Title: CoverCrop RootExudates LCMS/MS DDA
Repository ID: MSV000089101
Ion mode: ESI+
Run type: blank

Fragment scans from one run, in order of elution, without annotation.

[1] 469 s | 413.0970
149.0213|58%,149.0317|42%,189.0558|66%,207.0682|33%,289.1156|33%,290.1181|52%,291.1154|22%,297.0359|100%,297.0470|51%,355.0798|36%

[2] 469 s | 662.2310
149.0225|12%,207.0663|23%,215.0929|100%,216.0965|6%,265.1078|60%,266.1078|4%,413.1399|4%,421.1472|7%,422.1522|4%,644.3345|3%

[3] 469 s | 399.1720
161.0972|12%,234.0484|7%,267.0966|7%,297.1353|37%,327.1450|100%,328.1472|15%,343.1292|10%,343.1398|11%,361.0616|9%,381.2916|7%

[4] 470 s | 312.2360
91.0572|6%,99.0860|3%,256.2101|3%,268.2065|3%,268.2636|100%,268.2861|4%,281.0975|3%

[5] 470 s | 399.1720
274.1516|19%,277.1277|17%,283.1124|16%,297.1357|17%,317.1716|21%,317.2523|15%,318.2980|25%,327.1431|100%,328.1421|16%,343.1372|51%

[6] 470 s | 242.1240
95.0845|9%,171.1041|17%,186.0939|42%,200.1086|100%,201.1137|10%,201.1225|15%,209.1193|25%,212.1074|31%,212.1196|11%,213.1153|14%

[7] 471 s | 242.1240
109.1027|24%,171.1057|24%,172.1125|32%,186.0916|57%,193.2098|28%,200.1023|75%,200.1133|100%,212.1116|79%,212.1193|31%,213.1134|28%

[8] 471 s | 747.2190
265.1138|2%,295.1161|1%,483.1379|1%,524.1637|1%,637.3431|1%,747.2275|100%

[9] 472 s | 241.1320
93.0691|58%,95.0868|88%,109.1023|60%,121.0634|42%,135.1164|51%,171.1034|72%,185.1329|44%,186.0935|40%,200.1062|100%,212.1096|85%

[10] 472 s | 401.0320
98.1021|27%,147.0731|19%,158.0675|23%,181.0813|21%,205.0887|28%,219.1012|25%,269.1571|22%,273.1453|100%,292.1927|24%,361.1876|18%

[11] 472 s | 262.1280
160.0530|8%,170.1008|6%,191.0771|7%,206.1025|7%,232.1137|69%,233.1189|23%,246.1279|23%,247.1360|100%,247.1513|16%,248.1450|15%

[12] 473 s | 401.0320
148.0528|28%,149.0614|26%,180.0079|22%,189.1291|39%,265.1710|27%,273.1451|34%,273.1531|100%,274.1597|30%,323.1953|36%,384.2054|20%

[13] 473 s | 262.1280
157.1104|10%,175.1082|11%,232.1114|71%,232.1214|27%,233.1106|12%,233.1250|12%,246.1251|26%,247.1347|100%,247.1458|27%,248.1478|13%

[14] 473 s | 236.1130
206.0990|7%,207.1008|2%,208.1134|2%,209.1207|2%,220.1148|9%,221.1212|100%,222.1230|11%

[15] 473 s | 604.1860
149.0236|22%,207.0650|100%,208.0663|8%,215.0943|20%,247.0963|7%,277.0720|7%,355.0864|5%,413.1234|81%,414.1273|14%,421.1530|4%

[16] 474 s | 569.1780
149.0227|6%,229.0461|6%,265.1082|100%,453.1134|14%

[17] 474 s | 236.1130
134.0619|2%,206.0929|4%,208.1139|8%,220.1057|3%,220.1145|8%,221.1205|100%,222.1262|10%,236.1143|3%

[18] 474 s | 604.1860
149.0248|12%,157.0535|11%,207.0665|100%,208.0727|9%,215.0955|16%,355.0792|12%,413.1271|64%,414.1216|8%,414.1360|7%,421.1473|5%

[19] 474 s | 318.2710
60.0451|34%,79.0551|21%,109.1050|17%,121.1047|18%,252.2799|41%,264.2693|57%,264.2805|21%,270.2777|31%,277.1660|21%,282.2827|100%

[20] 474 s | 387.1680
101.0596|5%,147.1313|7%,175.0161|100%,176.0216|6%,227.0439|6%,231.0764|6%,275.0671|23%,275.0871|6%,331.1329|52%,332.1372|18%

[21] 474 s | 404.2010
175.1025|8%,175.1151|21%,203.1085|97%,204.1121|7%,207.1350|7%,231.1033|9%,235.1312|34%,235.1422|28%,263.1283|100%,264.1324|9%

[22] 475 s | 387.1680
101.0628|7%,137.0605|8%,175.0162|100%,227.0383|4%,231.0768|8%,275.0701|18%,276.0729|10%,303.9163|4%,331.1226|13%,331.1371|45%

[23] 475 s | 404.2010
175.1086|8%,175.1159|21%,203.1078|60%,204.1119|7%,231.1028|10%,235.1334|37%,236.1383|6%,263.1295|100%,264.1332|14%,267.1626|9%

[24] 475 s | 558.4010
59.0551|7%,99.0839|6%,117.0544|4%,117.0920|100%,118.1049|4%,162.1046|5%,175.1350|18%,233.1738|11%,251.1984|6%,541.4075|9%

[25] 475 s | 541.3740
57.0358|9%,115.0803|20%,117.0907|100%,118.0913|16%,133.0912|12%,165.0981|8%,175.1342|21%,271.1282|10%,311.1637|8%,355.0881|17%

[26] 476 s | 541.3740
59.0501|27%,117.0915|100%,175.1323|19%,189.0558|17%,297.2356|12%,324.1591|13%,398.1970|12%,514.2902|12%,523.2477|12%,529.8186|12%

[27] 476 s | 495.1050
101.0621|9%,149.0255|12%,171.0073|13%,207.0638|12%,229.0463|54%,229.0562|23%,254.2140|6%,307.1197|7%,395.0749|100%,396.0829|24%

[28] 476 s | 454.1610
130.0297|11%,149.0250|100%,188.0768|14%,207.0620|15%,207.0705|39%,230.1202|68%,288.1595|17%,288.1757|16%,297.0473|12%,336.0923|56%

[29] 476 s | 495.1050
101.0638|16%,171.0020|11%,207.0697|53%,229.0486|100%,316.1743|10%,335.0708|10%,395.0789|56%,396.0804|40%,435.1084|12%,459.2467|11%

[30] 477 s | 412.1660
133.0305|8%,149.0248|84%,189.0548|38%,189.0656|13%,207.0655|16%,247.1097|4%,289.1195|12%,297.0338|43%,297.0450|100%,355.0847|32%

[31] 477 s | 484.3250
59.0502|8%,101.0588|100%,101.0655|58%,175.1352|9%,283.2131|9%,306.2130|9%,340.1473|10%,391.2373|8%,427.1465|10%,484.3199|37%

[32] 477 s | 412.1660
149.0247|51%,189.0555|38%,207.0667|15%,297.0403|100%,298.0517|3%,355.0840|33%

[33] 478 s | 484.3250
89.0609|4%,101.0606|100%,117.0948|5%,161.0706|6%,169.1050|5%,203.1899|4%,340.1768|5%,367.1071|4%,426.1784|6%,426.1946|6%

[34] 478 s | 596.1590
149.0241|29%,207.0653|100%,208.0702|8%,355.0862|9%,413.1239|38%,414.1154|2%,414.1339|6%,561.1414|14%,562.1422|3%

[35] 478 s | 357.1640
119.0870|4%,121.1024|7%,149.0985|6%,149.1351|4%,159.1165|4%,177.1283|84%,187.1147|4%,205.1230|100%,206.1266|10%,233.1192|6%

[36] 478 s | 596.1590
149.0240|29%,207.0658|100%,208.0712|7%,355.0835|6%,413.1225|32%,414.1300|4%,561.1400|12%,562.1467|4%

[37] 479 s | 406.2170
177.1286|24%,205.1230|79%,206.1248|5%,233.1162|11%,233.1250|4%,237.1497|27%,265.1440|100%,266.1491|12%,269.1756|11%,297.1719|4%

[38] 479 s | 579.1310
149.0239|46%,207.0654|100%,208.0685|6%,355.0826|10%,413.1248|13%,561.1407|3%

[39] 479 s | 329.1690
135.0791|8%,149.0997|8%,149.1329|11%,159.1183|11%,177.1288|100%,178.1296|8%,187.1122|6%,205.1190|41%,205.1283|32%,206.1235|8%

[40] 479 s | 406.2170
177.1277|21%,205.1229|77%,206.1252|6%,233.1188|14%,237.1489|26%,265.1436|100%,266.1465|6%,266.1589|3%,269.1757|11%,297.1718|5%

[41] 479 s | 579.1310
149.0238|52%,150.0298|3%,207.0658|100%,208.0697|7%,297.0459|2%,355.0837|9%,413.1253|12%,414.1296|2%,561.1422|3%

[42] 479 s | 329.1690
121.1011|8%,121.1082|6%,135.0877|6%,135.1227|5%,149.1361|21%,159.1205|13%,177.1282|100%,178.1333|11%,205.1237|71%,206.1290|6%

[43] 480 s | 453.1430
83.0836|47%,94.0370|37%,135.0857|38%,142.1291|51%,204.9912|66%,295.1311|57%,366.7653|37%,371.9759|38%,407.2231|46%,412.2557|100%

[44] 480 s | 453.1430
105.0401|100%,149.0269|50%,150.1012|66%,166.0922|49%,207.0715|51%,335.1210|52%,372.1514|51%,412.2637|62%,413.1333|50%,413.2518|76%

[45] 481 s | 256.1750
198.1271|31%,199.1325|30%,199.1436|29%,212.1441|100%,213.1535|52%,225.0728|24%,226.1581|29%,227.1698|39%,238.1611|49%,240.0977|36%

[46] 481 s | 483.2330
101.0596|100%,102.0747|36%,139.1187|49%,177.0592|26%,209.1270|24%,211.0968|41%,295.1662|31%,327.1436|40%,339.2093|37%,403.2416|27%

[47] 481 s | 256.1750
198.1300|60%,199.1419|64%,212.1454|93%,213.1467|34%,214.1584|34%,225.0721|36%,226.1610|60%,227.1676|71%,238.1586|57%,240.0978|100%

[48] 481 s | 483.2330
101.0576|100%,215.0488|57%,306.1362|40%,329.2505|43%,361.1397|34%,372.2412|43%,385.2119|37%,443.2120|43%,443.2273|39%,457.2611|35%

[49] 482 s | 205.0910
91.0543|100%,105.0683|76%,105.0746|58%,107.0837|83%,117.0695|74%,129.0699|77%,135.0806|64%,149.0990|61%,149.1075|43%,205.0870|42%

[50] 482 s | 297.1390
121.1039|11%,135.0809|12%,149.1344|8%,149.1416|5%,159.1152|8%,159.1224|8%,163.1147|5%,177.1290|100%,205.1179|11%,205.1257|29%

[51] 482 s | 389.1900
144.0439|22%,155.1178|15%,177.1275|55%,177.1341|19%,205.1254|100%,206.1296|31%,262.1908|17%,265.1328|12%,265.1503|20%,389.1853|12%

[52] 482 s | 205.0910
91.0526|55%,91.0604|77%,105.0676|66%,107.0857|100%,119.0873|51%,121.1016|93%,129.0722|56%,135.0790|50%,144.0984|60%,159.1210|66%

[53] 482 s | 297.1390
107.0863|8%,119.0856|6%,121.1023|9%,135.0880|8%,149.0998|8%,149.1325|8%,159.1162|15%,177.1292|100%,205.1234|35%,206.1282|5%

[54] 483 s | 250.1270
208.1138|36%,208.1233|9%,209.1142|10%,220.1118|8%,220.1233|16%,221.1210|100%,222.1268|26%,234.1292|10%,235.1361|72%,236.1379|16%

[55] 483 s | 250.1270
91.0527|4%,208.1133|42%,209.1247|10%,220.1162|18%,221.1208|100%,221.1335|15%,222.1303|28%,234.1239|5%,234.1384|7%,235.1382|56%

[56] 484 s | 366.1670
100.0406|25%,186.2206|6%,268.2277|100%,269.2321|13%

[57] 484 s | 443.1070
114.0930|7%,139.1178|7%,152.1146|8%,189.0532|31%,189.0632|27%,190.0667|16%,192.9558|13%,247.0946|100%,247.1056|63%,279.1903|14%

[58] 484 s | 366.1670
100.0410|19%,186.2237|12%,240.2312|2%,268.2280|100%,269.2304|12%

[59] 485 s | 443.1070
189.0548|57%,189.0613|21%,197.1033|12%,214.0986|8%,247.0977|100%,248.0972|23%,361.1617|8%,362.1736|12%,387.1681|13%,426.0412|7%

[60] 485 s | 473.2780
160.9902|3%,188.0389|3%,206.0469|98%,268.2648|100%,269.2644|5%,269.2773|4%,335.3073|24%,336.3166|3%

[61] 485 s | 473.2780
160.9930|2%,188.0465|2%,206.0461|77%,207.0508|3%,268.2647|100%,269.2601|6%,269.2742|7%,335.3065|25%,336.3145|6%

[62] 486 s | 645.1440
136.9983|42%,207.0573|25%,207.0715|31%,215.0342|49%,229.0511|100%,251.0911|77%,457.1510|28%,458.1729|25%,545.0215|27%,628.1723|28%

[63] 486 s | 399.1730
95.0944|10%,149.0194|9%,192.0937|9%,207.1156|11%,271.0783|10%,306.2331|8%,327.1427|100%,328.1506|8%,343.1379|12%,382.3197|13%

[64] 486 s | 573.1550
93.0415|12%,207.0638|14%,229.0518|100%,230.0521|18%,265.1122|7%,298.0456|7%,403.2299|11%,425.1586|15%,451.1198|8%,494.3708|10%

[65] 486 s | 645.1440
147.1067|7%,207.0719|14%,215.0266|8%,215.0347|11%,229.0513|100%,251.0914|51%,265.1106|31%,413.1361|10%,457.1449|12%,548.3988|7%

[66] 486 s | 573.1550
113.0664|6%,179.0708|7%,207.0691|21%,229.0512|100%,230.0666|5%,285.2054|14%,286.2237|5%,409.2765|8%,453.1428|5%,550.3473|6%

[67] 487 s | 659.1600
171.0647|16%,207.0685|32%,229.0464|100%,229.0587|59%,265.1094|67%,355.0851|20%,395.1284|16%,413.1263|63%,471.1681|30%,651.8284|27%

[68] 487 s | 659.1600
171.0649|33%,207.0692|23%,229.0397|30%,229.0508|100%,265.1120|52%,413.1249|54%,413.1417|27%,435.1133|18%,453.1537|27%,511.1566|18%

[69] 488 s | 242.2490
95.0883|18%,185.1164|13%,185.1265|11%,186.0943|9%,199.1005|9%,200.1099|72%,201.1105|8%,212.1092|30%,214.1245|100%,227.1327|12%

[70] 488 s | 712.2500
149.0255|9%,207.0659|33%,247.1009|3%,265.1094|100%,266.1020|4%,266.1125|5%,413.1273|7%,471.1705|9%,619.1940|3%,677.2269|3%

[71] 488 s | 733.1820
117.0929|2%,149.0255|2%,265.1075|5%,267.0764|3%,509.1101|2%,517.6627|2%,623.7767|2%,668.6213|2%,731.2467|2%,733.1926|100%

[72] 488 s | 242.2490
95.0875|20%,185.1188|37%,186.0912|14%,200.1064|74%,200.1166|29%,201.1218|14%,214.1235|100%,214.1374|16%,215.1229|19%,227.1282|26%

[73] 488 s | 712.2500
149.0191|5%,149.0291|11%,207.0660|19%,265.1081|100%,266.1125|9%,403.2159|6%,413.1279|10%,471.1562|4%,471.1700|10%,681.3367|5%

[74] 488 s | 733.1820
97.9768|4%,175.1385|1%,265.0956|1%,265.1044|2%,265.1154|2%,412.2148|2%,540.2626|1%,612.0803|1%,629.3369|1%,733.1919|100%

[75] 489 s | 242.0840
95.0876|35%,109.1085|22%,121.1056|16%,185.1177|33%,186.0945|53%,198.0978|24%,199.0997|15%,200.1085|99%,213.1553|17%,214.1233|100%

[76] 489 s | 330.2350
71.0873|13%,88.0388|56%,88.0470|7%,102.0557|7%,164.1133|8%,178.1298|12%,270.2438|51%,284.2604|100%,289.1608|13%,290.1717|6%

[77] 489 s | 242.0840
95.0865|21%,158.0676|26%,172.0753|20%,182.1028|30%,185.1199|41%,186.0933|48%,200.1078|100%,212.1119|36%,214.1256|96%,227.0873|29%

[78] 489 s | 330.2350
88.0385|45%,102.0556|24%,178.1274|11%,192.1178|9%,206.1296|14%,270.2447|66%,271.2572|11%,284.2610|100%,285.2628|10%,289.1601|23%

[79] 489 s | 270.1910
184.1125|19%,185.1217|100%,198.1281|21%,199.1386|31%,213.1619|17%,227.1662|43%,228.1714|11%,241.1800|11%,252.1741|17%,253.1272|13%

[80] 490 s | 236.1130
105.0755|5%,107.0855|4%,206.0962|5%,207.1046|9%,208.1144|33%,220.1085|10%,220.1197|9%,221.1180|100%,221.1295|45%,222.1212|11%

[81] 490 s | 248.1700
91.0555|69%,93.0789|53%,105.0695|47%,119.0825|46%,119.0924|100%,124.0842|53%,129.0653|49%,161.1001|75%,164.1099|68%,191.0611|46%

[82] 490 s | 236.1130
83.0899|3%,163.1184|3%,206.0934|7%,207.1090|7%,208.1105|9%,208.1216|3%,220.1093|6%,220.1171|4%,221.1207|100%,222.1204|8%

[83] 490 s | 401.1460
179.9819|46%,191.1855|50%,272.1813|47%,281.1304|68%,302.0871|47%,306.1261|100%,318.0980|61%,358.2680|47%,360.2867|49%,384.2717|63%

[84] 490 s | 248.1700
91.0527|100%,95.0889|66%,119.0870|72%,119.0965|88%,121.1074|68%,147.1140|97%,149.1328|75%,161.1323|87%,175.1536|89%,233.1196|75%

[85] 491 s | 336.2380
143.0859|3%,170.0983|5%,170.1069|3%,195.1209|2%,213.1734|3%,227.1935|3%,254.1903|100%,254.2007|32%,255.1861|8%,255.1984|8%

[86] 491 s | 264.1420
149.0276|100%,208.1161|37%,208.1257|39%,222.1263|70%,222.1404|41%,235.1330|91%,236.1407|55%,248.1464|44%,248.1587|40%,249.1583|44%

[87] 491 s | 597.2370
158.1221|34%,170.1232|40%,217.0973|33%,261.0959|38%,313.2257|36%,334.6749|79%,337.1966|35%,359.1638|100%,546.1149|32%,579.3120|36%

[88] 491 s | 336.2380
81.0764|3%,129.0767|3%,149.0563|2%,155.0904|2%,170.1029|8%,195.1440|2%,230.0868|5%,239.1820|3%,254.1908|100%,255.1956|22%

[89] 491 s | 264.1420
133.9163|17%,135.1242|18%,149.0228|100%,222.1291|17%,234.1338|20%,235.1290|35%,235.1400|71%,248.1412|26%,249.1584|21%,250.1595|24%

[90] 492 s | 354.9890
73.0493|18%,151.1133|23%,158.1091|18%,161.1002|21%,189.0874|18%,203.0589|35%,251.1268|19%,254.8704|32%,267.0137|29%,283.1877|100%

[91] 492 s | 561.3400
221.1454|37%,233.1487|27%,259.1342|23%,262.1862|37%,280.1254|45%,286.1934|40%,296.0592|33%,406.1849|25%,454.6860|29%,497.2549|100%

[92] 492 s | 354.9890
91.0585|10%,148.0628|10%,164.8741|12%,178.0928|10%,189.0919|17%,203.9790|10%,225.0830|12%,283.1910|100%,314.1635|10%,315.1300|10%

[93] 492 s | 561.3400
166.0950|79%,223.1130|52%,265.0977|65%,281.2392|66%,353.1855|54%,395.0782|73%,421.2364|58%,441.1724|55%,481.2585|100%,521.3448|90%

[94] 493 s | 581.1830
167.0442|100%,210.1230|73%,319.3813|55%,367.1079|60%,385.1626|74%,385.1806|58%,386.1684|80%,407.1651|95%,481.2906|86%,560.6670|79%

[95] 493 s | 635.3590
237.1442|72%,265.1683|54%,279.1519|39%,448.2113|43%,594.2220|100%,594.9636|53%,595.2485|54%,597.9324|70%,599.2557|48%,626.3146|51%

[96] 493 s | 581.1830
89.0672|72%,229.0570|78%,237.0798|47%,373.1941|56%,385.1732|100%,403.0970|85%,407.1481|62%,436.7342|62%,483.3841|72%,484.3707|64%

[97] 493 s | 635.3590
144.0787|58%,313.2144|80%,355.0899|62%,368.0787|64%,412.1384|64%,499.3569|100%,518.3308|73%,554.1784|76%,618.2762|80%,618.3083|69%

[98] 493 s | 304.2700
58.0659|3%,91.0545|100%,92.0580|3%,212.2375|70%,213.2424|7%

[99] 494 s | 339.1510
105.0712|46%,109.1041|45%,149.1374|37%,170.0041|40%,185.0996|36%,211.0979|100%,257.2043|47%,264.0745|49%,276.1349|51%,284.0979|53%

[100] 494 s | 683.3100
117.0513|7%,209.1364|7%,393.1091|6%,556.3146|6%,625.1825|8%,640.2456|8%,647.2681|12%,656.8292|11%,674.3916|10%,683.3095|100%

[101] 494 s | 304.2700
91.0543|100%,92.0572|5%,212.2375|70%,213.2419|6%

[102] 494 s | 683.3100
180.1140|31%,303.1793|58%,371.2100|35%,443.1976|36%,447.1943|32%,475.1796|31%,533.3143|37%,587.2618|82%,597.2657|35%,683.3075|100%

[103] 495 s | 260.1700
100.0880|37%,105.0704|21%,117.0675|38%,118.9241|21%,143.0846|39%,161.1063|21%,191.0765|21%,217.0927|100%,218.0988|21%,246.0555|33%

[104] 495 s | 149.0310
77.0388|100%,77.0453|19%,78.0415|14%,93.0738|6%,105.0359|88%,105.0731|10%,105.0832|4%,106.0376|7%,133.0829|4%,134.0977|6%

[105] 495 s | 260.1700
91.0557|59%,134.0949|42%,160.0851|44%,161.1000|61%,162.0744|59%,217.0869|100%,217.1055|70%,219.1064|56%,219.1917|47%,243.1863|57%

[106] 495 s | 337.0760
127.0352|68%,129.0526|59%,135.0815|57%,163.0765|100%,193.0945|54%,219.1390|64%,249.1546|73%,263.1618|58%,297.1353|64%,299.2651|75%

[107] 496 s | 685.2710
133.0863|55%,228.1628|50%,256.1624|52%,265.1095|66%,305.1047|39%,413.1242|76%,557.7075|42%,581.3261|34%,605.4137|39%,668.2780|100%

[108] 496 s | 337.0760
91.0559|61%,123.0863|33%,127.0364|100%,137.0995|66%,151.0762|44%,179.0683|37%,249.1490|61%,296.1717|47%,297.1308|56%,305.2082|34%

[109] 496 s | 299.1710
117.0753|23%,133.1024|32%,143.0893|24%,155.0865|99%,159.1178|31%,169.1028|28%,197.1308|28%,211.1486|53%,253.1984|100%,254.2037|16%

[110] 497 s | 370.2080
120.0448|5%,160.0774|27%,172.0785|6%,242.1516|13%,242.1611|10%,243.1549|5%,243.1662|4%,288.1585|100%,288.1796|12%,289.1653|11%

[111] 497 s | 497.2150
110.0329|28%,123.0396|5%,123.0486|5%,129.0936|4%,133.0828|7%,210.0878|100%,211.0928|11%,309.1351|7%,311.1491|7%,497.2168|8%

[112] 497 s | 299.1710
117.0701|30%,129.0784|14%,131.0911|13%,133.0994|15%,155.0874|100%,159.1149|12%,197.1364|65%,211.1491|40%,253.1959|34%,253.2101|15%

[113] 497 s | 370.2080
120.0436|4%,160.0685|6%,160.0768|26%,172.0776|4%,210.1127|3%,242.1571|16%,288.1608|100%,289.1620|9%,289.1772|4%,329.1485|2%

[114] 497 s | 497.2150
110.0336|30%,110.0409|10%,123.0418|17%,123.0506|9%,210.0863|100%,210.0962|58%,211.0942|20%,309.1356|15%,311.1488|12%,397.1959|9%

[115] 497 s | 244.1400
117.0703|4%,119.0885|7%,119.0961|3%,144.0822|18%,145.0627|5%,145.0734|3%,154.0650|6%,162.0924|100%,163.0919|4%,163.1004|4%

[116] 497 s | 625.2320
121.0352|9%,265.1140|16%,280.2065|9%,281.1031|22%,367.1465|14%,453.1836|23%,539.1981|17%,539.2300|23%,596.8271|19%,625.2368|100%

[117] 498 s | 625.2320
95.0934|68%,131.0900|57%,207.0625|59%,228.0680|67%,354.1878|70%,367.1262|100%,367.1554|62%,425.1550|57%,453.1831|94%,539.2179|72%

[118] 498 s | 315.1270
115.0589|59%,118.0227|56%,148.1163|68%,163.1053|73%,163.1143|60%,199.1199|70%,215.1609|62%,216.1026|61%,257.2053|76%,269.1985|100%
